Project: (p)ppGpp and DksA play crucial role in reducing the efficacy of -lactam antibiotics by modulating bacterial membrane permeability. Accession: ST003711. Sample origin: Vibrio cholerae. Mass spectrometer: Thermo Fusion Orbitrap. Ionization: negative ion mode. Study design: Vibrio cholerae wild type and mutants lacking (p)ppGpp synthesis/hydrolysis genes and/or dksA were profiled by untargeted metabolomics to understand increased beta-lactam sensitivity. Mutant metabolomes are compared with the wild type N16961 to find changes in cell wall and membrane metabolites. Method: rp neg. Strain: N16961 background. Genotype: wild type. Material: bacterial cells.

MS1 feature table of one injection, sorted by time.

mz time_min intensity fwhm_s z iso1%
292.8701 2.62 4.1e3 42 - -
460.8215 2.62 3.4e3 48 - -
173.1182 2.62 3.1e3 41 - -
163.8468 2.65 9.4e3 32 - -
195.9679 2.65 6.8e3 87 - -
124.0402 2.65 5.6e3 108 - -
272.9996 2.65 3.3e3 14 - -
176.9603 2.65 3.3e3 12 - -
256.9207 2.65 3.3e3 30 - -
123.0198 2.65 3.0e3 16 - -
193.0118 2.68 1.3e4 16 - -
88.9879 2.68 1.3e4 108 - -
146.9340 2.68 4.7e3 34 - -
105.9357 2.68 2.8e3 23 - -
90.9926 2.71 1.8e4 37 - -
307.8907 2.71 1.3e4 101 - -
237.9078 2.71 5.3e3 96 - -
246.8645 2.71 5.3e3 34 - -
295.9055 2.71 5.1e3 90 - -
201.1133 2.71 3.8e3 53 - -
363.8930 2.71 3.4e3 16 - -
391.8880 2.71 3.3e3 57 - -
261.0283 2.71 3.3e3 11 - -
112.9706 2.71 3.1e3 30 - -
124.8944 2.71 3.0e3 14 - -
130.9575 2.71 2.7e3 12 - -
119.9468 2.74 3.4e4 42 - -
72.9929 2.74 2.2e4 108 - -
336.8590 2.74 4.3e3 42 - -
275.0100 2.77 2.8e4 9 - -
276.0177 2.77 2.0e4 9 - -
321.0155 2.77 1.6e4 9 - -
342.9973 2.77 1.1e4 9 - -
278.0182 2.77 7.5e3 7 - -
90.7730 2.77 6.3e3 39 - -
344.0055 2.77 5.2e3 7 - -
305.8608 2.77 4.4e3 37 - -
186.9295 2.77 4.4e3 122 - -
166.8331 2.77 4.1e3 21 - -
222.8299 2.77 4.0e3 23 - -
190.8884 2.77 2.9e3 27 - -
389.0028 2.79 1.1e4 9 - -
232.9445 2.79 3.7e3 44 - -
687.1078 2.79 2.7e3 14 - -
91.0138 2.82 2.2e4 21 - -
184.9159 2.82 7.1e3 23 - -
138.8600 2.82 4.2e3 55 - -
159.8937 2.82 2.9e3 14 - -
343.8673 2.85 5.8e3 12 - -
446.9061 2.85 5.3e3 9 - -
141.0192 2.85 4.2e3 41 - -
291.8838 2.85 4.2e3 18 - -
172.0978 2.85 2.7e3 12 - -
82.9717 2.88 3.5e4 12 - -
136.8630 2.88 1.3e4 7 - -
302.8990 2.88 5.8e3 157 - -
304.9140 2.88 5.0e3 23 - -
172.8302 2.88 4.8e3 67 - -
95.0249 2.88 4.0e3 48 - -
226.9949 2.88 3.4e3 30 - -
335.8912 2.91 1.8e4 195 - -
620.0540 2.91 3.6e3 12 - -
139.0036 2.91 3.2e3 14 - -
385.8337 2.91 2.9e3 12 - -
112.0402 2.91 2.7e3 25 - -
154.9281 2.91 2.4e3 28 - -
72.9929 2.94 2.3e4 58 - -
88.0120 2.94 4.8e3 104 - -
182.9193 2.94 3.0e3 19 - -
181.9376 2.94 3.0e3 16 - -
103.0399 2.97 2.7e4 12 - -
161.0454 2.97 1.9e4 12 - -
150.9828 2.97 1.5e4 267 - -
323.9004 2.97 9.0e3 37 - -
389.0370 2.97 7.9e3 21 - -
162.9823 3.00 2.6e4 11 - -
257.0780 3.00 2.1e4 16 1 15
118.9924 3.00 1.5e4 9 - -
292.9090 3.00 7.7e3 41 - -
201.0381 3.00 6.8e3 9 - -
324.8809 3.00 6.1e3 27 - -
321.9041 3.00 4.1e3 9 - -
209.9354 3.00 4.0e3 39 - -
334.8804 3.00 3.9e3 39 - -
257.9190 3.00 3.5e3 48 - -
169.0869 3.00 3.0e3 14 - -
387.1146 3.00 2.5e3 23 - -
252.9968 3.03 1.6e4 11 - -
261.8925 3.03 1.5e4 9 - -
263.8897 3.03 1.3e4 9 - -
281.9502 3.03 1.3e4 7 - -
215.8869 3.03 1.1e4 11 - -
271.9213 3.03 1.0e4 9 - -
235.9446 3.03 8.2e3 7 - -
253.8608 3.03 7.9e3 7 - -
225.9157 3.03 7.5e3 7 - -
205.0354 3.03 7.0e3 12 - -
217.8840 3.03 6.6e3 7 - -
324.8463 3.03 4.5e3 94 - -
289.1043 3.03 4.2e3 9 - -
311.8751 3.03 4.1e3 7 - -
313.8718 3.03 4.1e3 9 - -
181.9175 3.03 4.0e3 71 - -
311.8520 3.03 3.3e3 16 - -
240.9109 3.03 3.3e3 27 - -
371.9012 3.06 2.5e4 101 - -
162.0420 3.06 6.4e3 7 - -
114.9897 3.06 6.0e3 97 - -
370.8864 3.06 4.4e3 30 - -
94.9948 3.06 3.7e3 55 - -
377.0055 3.06 3.4e3 34 - -
343.9064 3.06 3.0e3 21 - -
247.8850 3.06 2.8e3 14 - -
664.0564 3.09 5.1e3 14 - -
350.8584 3.09 4.6e3 64 - -
217.8502 3.09 4.4e3 51 - -
163.0400 3.09 3.8e3 55 - -
115.0035 3.09 2.9e3 19 - -
151.0399 3.09 2.6e3 11 - -
633.1270 3.12 1.9e4 16 1 21
188.9331 3.12 1.5e4 349 - -
655.1088 3.12 7.3e3 12 - -
268.0441 3.12 6.9e3 12 - -
670.1649 3.12 6.8e3 12 - -
396.8913 3.12 4.2e3 74 - -
246.9654 3.12 3.6e3 44 - -
209.9268 3.12 3.4e3 35 - -
228.0514 3.15 1.2e4 14 - -
288.0727 3.15 9.7e3 28 - -
416.8468 3.15 5.9e3 122 - -
297.8274 3.15 5.6e3 142 - -
223.9021 3.15 4.6e3 106 - -
244.8847 3.15 3.9e3 19 - -
297.8620 3.15 2.8e3 16 - -
304.9091 3.15 2.8e3 16 - -
216.8709 3.15 2.0e3 12 - -
218.0671 3.18 9.8e3 11 - -
392.8686 3.18 4.6e3 55 - -
91.2347 3.18 4.4e3 21 - -
240.9289 3.18 3.8e3 46 - -
186.9339 3.18 3.6e3 60 - -
628.0568 3.18 3.2e3 25 - -
437.8487 3.18 3.0e3 39 - -
135.0504 3.18 2.3e3 16 - -
218.0493 3.21 7.8e3 11 - -
511.8532 3.21 3.7e3 16 - -
117.9285 3.24 2.7e4 97 - -
91.0141 3.24 2.0e4 34 - -
343.8674 3.24 4.2e3 41 - -
147.9400 3.24 3.9e3 19 - -
136.8943 3.24 3.6e3 50 - -
165.8438 3.24 3.2e3 35 - -
162.9334 3.24 3.1e3 7 - -
110.9851 3.24 2.5e3 16 - -
90.9937 3.27 1.4e4 34 - -
325.8623 3.27 1.3e4 331 - -
421.8837 3.27 8.4e3 62 - -
395.9087 3.27 4.5e3 83 - -
374.9068 3.27 3.8e3 30 - -
192.9326 3.27 3.5e3 51 - -
180.9819 3.27 2.6e3 19 - -
119.9468 3.30 3.0e4 9 - -
192.9288 3.30 2.5e4 7 - -
125.8730 3.30 1.7e4 101 - -
209.8338 3.30 1.6e4 99 - -
191.9318 3.30 6.8e3 62 - -
223.9629 3.30 6.1e3 19 - -
218.9704 3.30 2.8e3 9 - -
112.9991 3.33 1.7e4 161 - -
91.2347 3.33 7.4e3 19 - -
446.9062 3.33 5.2e3 48 - -
213.8732 3.33 4.6e3 120 - -
149.0243 3.33 4.6e3 168 - -
266.8509 3.33 4.5e3 51 - -
226.9949 3.33 4.1e3 18 - -
479.8689 3.33 3.6e3 28 - -
126.0194 3.33 3.5e3 14 - -
369.8441 3.33 3.4e3 14 - -
214.8926 3.33 2.9e3 30 - -
182.9193 3.33 2.5e3 11 - -
127.0148 3.35 1.7e4 175 - -
274.1411 3.35 1.1e4 7 - -
269.8452 3.35 7.4e3 115 - -
325.9012 3.35 7.0e3 99 - -
257.9191 3.35 3.6e3 35 - -
157.8629 3.38 4.3e3 67 - -
289.9734 3.38 3.7e3 7 - -
401.0158 3.38 2.8e3 18 - -
336.8910 3.38 2.5e3 16 - -
154.0144 3.38 2.4e3 12 - -
192.9288 3.41 2.9e4 12 - -
213.0381 3.41 1.4e4 7 - -
91.0152 3.41 6.6e3 14 - -
388.8914 3.41 5.7e3 50 - -
311.0999 3.41 5.2e3 14 - -
203.8444 3.41 5.0e3 92 - -
94.9948 3.41 4.2e3 46 - -
178.9043 3.41 4.1e3 16 - -
190.8883 3.41 3.7e3 19 - -
256.9207 3.41 2.6e3 21 - -
